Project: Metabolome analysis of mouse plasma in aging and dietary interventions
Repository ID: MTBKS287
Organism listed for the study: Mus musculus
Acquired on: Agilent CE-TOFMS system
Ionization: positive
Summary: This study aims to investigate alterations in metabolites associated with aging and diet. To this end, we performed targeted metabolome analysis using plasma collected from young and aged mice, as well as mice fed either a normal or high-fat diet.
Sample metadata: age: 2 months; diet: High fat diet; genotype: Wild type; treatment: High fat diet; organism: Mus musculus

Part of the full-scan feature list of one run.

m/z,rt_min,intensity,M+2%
161.059,26.10,3.4e3,-
197.224,26.11,2.3e3,-
66.677,26.16,4.3e3,-
66.493,26.17,5.2e3,-
66.408,26.18,6.1e3,-
93.050,26.18,3.8e3,-
66.766,26.19,4.0e3,-
66.818,26.19,3.6e3,-
67.418,26.20,2.3e3,-
66.663,26.21,4.2e3,-
425.213,26.22,6.6e3,-
117.010,26.22,2.5e3,-
66.258,26.26,7.7e3,-
135.028,26.26,4.0e3,-
68.084,26.26,2.7e3,-
66.371,26.29,6.2e3,-
421.354,26.30,2.6e3,-
67.021,26.31,3.2e3,-
67.266,26.31,2.7e3,-
267.229,26.34,2.6e3,-
67.427,26.38,2.5e3,-
66.931,26.39,3.3e3,-
297.239,26.39,2.9e3,-
68.997,26.40,5.9e3,-
67.474,26.41,2.3e3,-
93.054,26.42,3.3e3,-
117.010,26.42,2.8e3,-
97.172,26.43,6.3e3,-
97.216,26.43,4.1e3,-
135.024,26.43,3.7e3,-
107.069,26.46,4.3e3,-
457.346,26.46,2.8e3,-
68.021,26.47,4.2e3,-
83.150,26.48,2.5e3,-
66.818,26.49,3.7e3,-
67.026,26.51,3.1e3,-
251.079,26.51,2.5e3,-
67.427,26.51,2.4e3,-
66.254,26.53,7.8e3,-
68.017,26.53,4.2e3,-
67.002,26.53,3.0e3,-
87.077,26.54,2.5e3,-
153.035,26.56,6.9e3,-
165.015,26.56,2.7e3,-
164.985,26.56,2.6e3,-
197.224,26.57,2.2e3,-
67.280,26.58,2.7e3,-
165.063,26.59,7.2e3,-
162.991,26.59,6.2e3,-
179.029,26.59,3.6e3,-
73.061,26.60,5.7e3,-
137.032,26.60,2.5e3,-
111.991,26.60,2.3e3,-
457.353,26.61,3.0e3,-
297.245,26.63,2.9e3,-
165.007,26.63,2.3e3,-
66.728,26.64,3.9e3,-
67.370,26.64,2.4e3,-
107.073,26.66,3.4e3,-
183.211,26.66,2.6e3,-
66.024,26.67,8.8e3,-
377.330,26.67,3.1e3,-
66.747,26.68,3.9e3,-
66.936,26.70,3.3e3,-
87.080,26.70,3.0e3,-
67.323,26.70,2.6e3,-
116.996,26.71,4.9e3,-
64.017,26.71,3.1e3,-
66.338,26.72,6.5e3,-
116.986,26.72,5.3e3,-
135.024,26.72,3.3e3,-
267.235,26.72,2.2e3,-
297.245,26.77,2.5e3,-
165.015,26.78,2.3e3,-
161.059,26.79,3.5e3,-
66.993,26.79,3.0e3,-
197.224,26.79,2.3e3,-
153.031,26.81,7.2e3,-
487.358,26.81,3.3e3,-
83.150,26.81,2.7e3,-
135.028,26.83,3.7e3,-
93.053,26.83,3.2e3,-
68.017,26.84,3.9e3,-
129.029,26.86,8.9e3,-
66.029,26.86,8.8e3,-
107.073,26.86,3.6e3,-
67.200,26.86,3.1e3,-
107.069,26.87,4.0e3,-
67.238,26.87,2.7e3,-
68.076,26.92,2.7e3,-
425.220,26.93,6.4e3,-
385.291,26.93,2.4e3,-
297.239,26.97,2.8e3,-
87.081,27.00,2.4e3,-
129.033,27.01,7.8e3,-
67.021,27.01,3.1e3,-
64.020,27.01,2.7e3,-
67.323,27.01,2.6e3,-
267.235,27.01,2.4e3,-
162.991,27.02,5.4e3,-
